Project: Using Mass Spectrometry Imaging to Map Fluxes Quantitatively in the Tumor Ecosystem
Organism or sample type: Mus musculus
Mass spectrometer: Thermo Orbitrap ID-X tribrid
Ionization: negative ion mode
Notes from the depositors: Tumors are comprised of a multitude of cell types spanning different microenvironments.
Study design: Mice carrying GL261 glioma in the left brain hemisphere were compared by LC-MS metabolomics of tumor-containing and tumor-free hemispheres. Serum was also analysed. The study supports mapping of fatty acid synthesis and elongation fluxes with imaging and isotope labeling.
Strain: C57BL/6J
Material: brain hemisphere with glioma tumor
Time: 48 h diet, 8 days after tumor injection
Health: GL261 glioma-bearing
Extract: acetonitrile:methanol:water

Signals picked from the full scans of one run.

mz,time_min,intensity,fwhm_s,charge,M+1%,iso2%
96.977,10.33,7.0e3,20,-,-,-
158.950,10.33,6.4e3,66,-,-,-
102.056,10.33,5.3e3,20,-,-,-
121.029,10.33,3.4e3,18,-,-,-
274.877,10.33,2.1e3,12,-,-,-
74.994,10.33,1.7e3,39,-,-,-
99.926,10.37,1.7e4,8,-,-,-
95.980,10.37,8.1e3,10,-,-,-
94.990,10.37,7.1e3,27,-,-,-
195.906,10.37,6.7e3,14,-,-,-
90.028,10.37,3.5e3,25,-,-,-
154.947,10.37,3.2e3,80,-,-,-
172.958,10.37,3.1e3,8,-,-,-
118.927,10.37,1.6e3,12,-,-,-
83.025,10.40,5.9e3,20,-,-,-
75.962,10.40,5.4e3,22,-,-,-
93.019,10.40,4.9e3,12,-,-,-
746.808,10.40,2.4e3,84,-,-,-
114.020,10.40,1.5e3,43,-,-,-
191.020,10.43,3.1e4,43,-,-,-
92.022,10.43,7.4e3,14,-,-,-
100.986,10.43,6.8e3,20,-,-,-
105.936,10.43,5.5e3,14,-,-,-
96.960,10.43,5.4e3,16,-,-,-
95.980,10.47,8.1e3,14,-,-,-
87.004,10.47,3.0e3,43,-,-,-
548.852,10.47,1.8e3,14,-,-,-
610.798,10.47,1.5e3,22,-,-,-
560.839,10.50,2.8e3,51,-,-,-
350.914,10.53,1.3e4,43,-,-,-
234.920,10.53,8.5e3,22,-,-,-
99.926,10.53,3.2e3,14,-,-,-
236.920,10.53,3.2e3,88,-,-,-
196.926,10.53,1.9e3,41,-,-,-
192.023,10.53,1.9e3,47,-,-,-
92.022,10.56,8.1e3,14,-,-,-
238.892,10.56,4.3e3,10,-,-,-
172.958,10.60,7.6e3,6,-,-,-
117.929,10.60,7.0e3,8,-,-,-
195.906,10.60,6.3e3,10,-,-,-
134.047,10.60,5.9e3,16,-,-,-
272.883,10.60,4.5e3,8,-,-,-
102.056,10.60,4.4e3,22,-,-,-
90.971,10.60,4.2e3,12,-,-,-
114.934,10.60,3.5e3,8,-,-,-
594.794,10.60,2.7e3,111,-,-,-
192.911,10.60,2.6e3,6,-,-,-
74.991,10.60,2.5e3,16,-,-,-
117.019,10.60,2.5e3,31,-,-,-
94.001,10.60,2.0e3,55,-,-,-
75.962,10.63,4.5e3,33,-,-,-
85.030,10.63,4.5e3,64,-,-,-
93.009,10.63,2.5e3,66,-,-,-
96.009,10.63,2.3e3,37,-,-,-
760.899,10.63,2.2e3,55,-,-,-
116.035,10.63,2.1e3,20,-,-,-
129.056,10.63,1.8e3,53,-,-,-
116.959,10.63,1.7e3,35,-,-,-
166.957,10.63,1.5e3,27,-,-,-
88.988,10.66,3.9e3,64,-,-,-
724.831,10.66,3.4e3,21,-,-,-
124.040,10.66,2.7e3,29,-,-,-
434.833,10.66,2.7e3,70,-,-,-
179.056,10.66,2.4e3,20,-,-,-
330.911,10.69,1.1e4,156,-,-,-
105.936,10.69,8.2e3,16,-,-,-
96.977,10.69,6.0e3,76,-,-,-
130.087,10.69,3.5e3,115,-,-,-
125.900,10.69,3.1e3,35,-,-,-
148.040,10.69,3.0e3,31,-,-,-
77.970,10.69,2.4e3,60,-,-,-
390.878,10.69,2.4e3,51,-,-,-
162.982,10.69,2.3e3,41,-,-,-
123.902,10.73,8.4e3,29,-,-,-
294.890,10.73,7.5e3,171,-,-,-
90.971,10.73,4.2e3,10,-,-,-
166.054,10.76,7.3e3,23,-,-,-
98.025,10.76,5.2e3,88,-,-,-
157.123,10.76,5.2e3,43,-,-,-
99.926,10.76,4.9e3,8,-,-,-
158.950,10.76,4.7e3,23,-,-,-
172.958,10.76,3.3e3,25,-,-,-
114.934,10.76,3.1e3,8,-,-,-
74.025,10.76,2.7e3,25,-,-,-
242.978,10.76,2.7e3,10,-,-,-
116.072,10.76,2.3e3,23,-,-,-
312.901,10.79,1.2e4,179,-,-,-
88.040,10.79,8.1e3,41,-,-,-
92.022,10.79,7.8e3,27,-,-,-
100.986,10.79,6.5e3,39,-,-,-
87.009,10.79,5.0e3,8,-,-,-
121.029,10.79,3.6e3,27,-,-,-
118.918,10.79,2.0e3,29,-,-,-
472.858,10.79,2.0e3,37,-,-,-
218.921,10.79,2.0e3,31,-,-,-
408.889,10.79,1.5e3,82,-,-,-
105.936,10.82,6.7e3,8,-,-,-
179.056,10.82,2.7e3,27,-,-,-
256.947,10.82,2.6e3,115,-,-,-
142.051,10.82,2.6e3,131,-,-,-
632.777,10.82,1.6e3,16,-,-,-
134.047,10.86,4.7e3,10,-,-,-
111.009,10.86,1.9e3,33,-,-,-
702.850,10.86,1.5e3,45,-,-,-
90.971,10.89,4.3e3,8,-,-,-
196.926,10.92,1.9e3,10,-,-,-
105.936,10.95,8.0e3,31,-,-,-
234.920,10.95,7.5e3,41,-,-,-
102.056,10.95,4.6e3,33,-,-,-
102.020,10.95,1.9e3,60,-,-,-
123.902,10.99,9.4e3,12,-,-,-
175.960,10.99,7.6e3,18,-,-,-
138.935,10.99,5.9e3,43,-,-,-
235.923,10.99,4.4e3,200,-,-,-
91.040,10.99,3.8e3,57,-,-,-
96.985,10.99,1.5e3,25,-,-,-
133.014,11.02,7.9e3,37,-,-,-
166.054,11.02,6.7e3,27,-,-,-
80.965,11.02,2.6e3,8,-,-,-
124.040,11.02,2.1e3,10,-,-,-
343.044,11.02,1.9e3,16,-,-,-
145.098,11.05,6.3e3,10,-,-,-
93.019,11.05,5.7e3,21,-,-,-
144.975,11.05,4.1e3,78,-,-,-
74.025,11.05,3.5e3,19,-,-,-
726.795,11.05,2.5e3,70,-,-,-
87.009,11.08,6.0e3,10,-,-,-
125.900,11.08,3.5e3,18,-,-,-
75.962,11.12,4.1e3,10,-,-,-
560.841,11.12,1.9e3,12,-,-,-
78.967,11.12,1.5e3,47,-,-,-
176.961,11.18,9.7e3,47,-,-,-
173.496,11.18,5.3e3,55,-,-,-
74.025,11.18,2.5e3,8,-,-,-
111.009,11.18,1.6e3,18,-,-,-
192.023,11.18,1.5e3,21,-,-,-
92.025,11.21,3.3e3,14,-,-,-
724.831,11.21,3.1e3,37,-,-,-
115.040,11.21,2.0e3,51,-,-,-
99.020,11.25,5.0e3,78,-,-,-
200.953,11.25,2.8e3,101,-,-,-
87.003,11.25,2.1e3,21,-,-,-
97.041,11.25,1.6e3,31,-,-,-
191.020,11.28,2.4e4,90,-,-,-
88.040,11.28,7.9e3,23,-,-,-
87.009,11.28,6.5e3,16,-,-,-
158.950,11.28,6.1e3,19,-,-,-
134.047,11.28,5.2e3,43,-,-,-
215.937,11.28,3.1e3,195,-,-,-
88.988,11.28,2.7e3,21,-,-,-
116.035,11.28,2.3e3,60,-,-,-
648.822,11.28,1.6e3,18,-,-,-
548.867,11.31,2.1e4,204,-,-,-
148.040,11.31,3.2e3,37,-,-,-
760.903,11.31,2.2e3,29,-,-,-
111.020,11.31,1.8e3,21,-,-,-
564.840,11.31,1.6e3,49,-,-,-
99.926,11.34,1.2e4,8,-,-,-
117.929,11.34,7.2e3,8,-,-,-
173.104,11.34,5.6e3,8,-,-,-
172.958,11.34,5.5e3,12,-,-,-
195.906,11.34,5.2e3,8,-,-,-
157.123,11.34,4.6e3,14,1,19,-
85.030,11.34,4.6e3,35,-,-,-
192.911,11.34,2.9e3,8,-,-,-
351.311,11.34,2.6e3,10,-,-,-
245.879,11.34,2.5e3,6,-,-,-
114.934,11.34,2.2e3,10,-,-,-
118.927,11.34,1.8e3,10,-,-,-
196.926,11.34,1.8e3,25,-,-,-
143.108,11.34,1.7e3,27,-,-,-
133.014,11.38,7.7e3,21,-,-,-
125.900,11.38,3.4e3,16,-,-,-
74.025,11.38,2.8e3,10,-,-,-
124.040,11.38,2.3e3,41,-,-,-
106.965,11.38,1.5e3,21,-,-,-
86.975,11.41,1.8e4,53,-,-,-
100.986,11.41,7.2e3,16,-,-,-
131.082,11.41,4.6e3,8,-,-,-
100.040,11.41,1.6e3,43,-,-,-
525.032,11.44,1.8e3,17,-,-,-
173.104,11.47,1.4e4,12,1,6,-
87.009,11.50,6.4e3,12,-,-,-
173.495,11.50,5.3e3,47,-,-,-
158.950,11.50,4.6e3,31,-,-,-
724.831,11.50,3.4e3,82,-,-,-
80.965,11.54,3.0e3,33,-,-,-
97.041,11.54,1.8e3,12,-,-,-
91.040,11.57,4.1e3,10,-,-,-
175.960,11.60,8.5e3,43,-,-,-
157.123,11.60,5.5e3,33,-,-,-
608.883,11.60,4.0e3,158,-,-,-
179.056,11.60,2.7e3,29,-,-,-
568.840,11.60,1.8e3,56,-,-,-
109.041,11.60,1.6e3,68,-,-,-
754.838,11.60,1.6e3,14,-,-,-
748.777,11.60,1.5e3,107,-,-,-
234.920,11.63,6.0e3,10,-,-,-
125.900,11.63,3.8e3,21,-,-,-
74.025,11.63,2.9e3,27,-,-,-
